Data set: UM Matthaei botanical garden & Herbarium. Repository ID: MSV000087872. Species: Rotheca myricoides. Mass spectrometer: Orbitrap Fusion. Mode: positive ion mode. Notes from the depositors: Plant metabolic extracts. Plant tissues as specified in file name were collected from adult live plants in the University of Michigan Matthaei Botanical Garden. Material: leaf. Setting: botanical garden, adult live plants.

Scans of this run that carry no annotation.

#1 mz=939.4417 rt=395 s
m/z          INTENSITY
=========================
83.9043      4
465.1773     5
706.3246     5
875.4407     100
939.4326     38

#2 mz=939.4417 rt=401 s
m/z          INTENSITY
=========================
127.1345     4
169.1217     5
875.4425     100
939.4400     35

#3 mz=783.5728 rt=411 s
m/z          INTENSITY
=========================
163.0385     5
184.0733     100
185.0767     12
321.0762     4
783.5670     15

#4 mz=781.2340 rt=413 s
m/z          INTENSITY
=========================
159.0440     100
163.0390     7
184.0733     71
185.0765     7
311.0907     4
635.1785     4

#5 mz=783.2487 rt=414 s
m/z          INTENSITY
=========================
124.9995     3
129.0540     3
159.0439     12
161.0599     9
163.0389     63
184.0732     100
185.0768     11
295.0961     17
306.1087     14
313.1067     29
325.0912     28
459.1655     3

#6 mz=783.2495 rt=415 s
m/z          INTENSITY
=========================
159.0435     5
160.0510     4
161.0595     18
163.0388     78
181.0491     4
184.0732     100
185.0770     11
271.0960     3
277.0869     4
295.0962     23
306.1097     30
307.1183     4
313.1065     26
325.0915     34
459.1654     3

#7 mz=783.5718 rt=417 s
m/z          INTENSITY
=========================
163.0390     12
184.0732     100
185.0768     11
295.0957     4
313.1080     5
325.0934     3
783.5718     16

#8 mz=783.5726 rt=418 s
m/z          INTENSITY
=========================
159.0442     7
163.0390     8
184.0733     100
185.0769     16
313.1060     4
783.5734     14

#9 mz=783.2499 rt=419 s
m/z          INTENSITY
=========================
159.0442     10
163.0389     43
184.0733     100
185.0771     11
295.0963     8
313.1065     20
321.0762     7
325.0908     14
459.1678     3

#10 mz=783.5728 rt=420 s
m/z          INTENSITY
=========================
124.9996     3
163.0389     18
184.0733     100
185.0766     13
295.0968     6
313.1068     9
325.0912     6
783.5715     16

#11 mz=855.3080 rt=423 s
m/z          INTENSITY
=========================
129.0546     9
137.9047     4
163.0389     85
181.0497     7
197.9346     6
205.1961     5
250.3011     6
283.0208     23
293.0812     15
295.0965     17
299.2435     7
311.0908     100
325.0920     46
329.1040     10
367.1536     16
599.2192     9
709.2467     82
855.3076     34

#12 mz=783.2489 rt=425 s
m/z          INTENSITY
=========================
161.0592     4
163.0388     32
184.0732     100
185.0770     12
295.0956     8
306.1095     6
313.1065     8
325.0912     14

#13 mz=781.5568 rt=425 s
m/z          INTENSITY
=========================
159.0439     13
184.0732     100
185.0769     12
781.5556     15

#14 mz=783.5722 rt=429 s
m/z          INTENSITY
=========================
159.0438     4
163.0388     3
184.0733     100
185.0766     13
783.5746     15

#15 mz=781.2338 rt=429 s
m/z          INTENSITY
=========================
159.0439     81
163.0388     7
184.0732     100
185.0765     12
305.1020     6
311.0899     8
325.0919     3
635.1810     4
781.2310     6

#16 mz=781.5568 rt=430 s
m/z          INTENSITY
=========================
159.0440     51
163.0386     6
184.0733     100
185.0768     13
311.0916     4
781.5563     15

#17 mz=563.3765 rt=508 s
m/z          INTENSITY
=========================
71.0862      4
109.1015     3
135.1169     4
177.0882     100
193.1197     10
207.0986     91
215.1795     8
223.1301     49
233.1896     7
253.1405     58
283.1509     15
299.1820     5
307.2268     8
313.2736     12
329.1920     11
369.2249     4
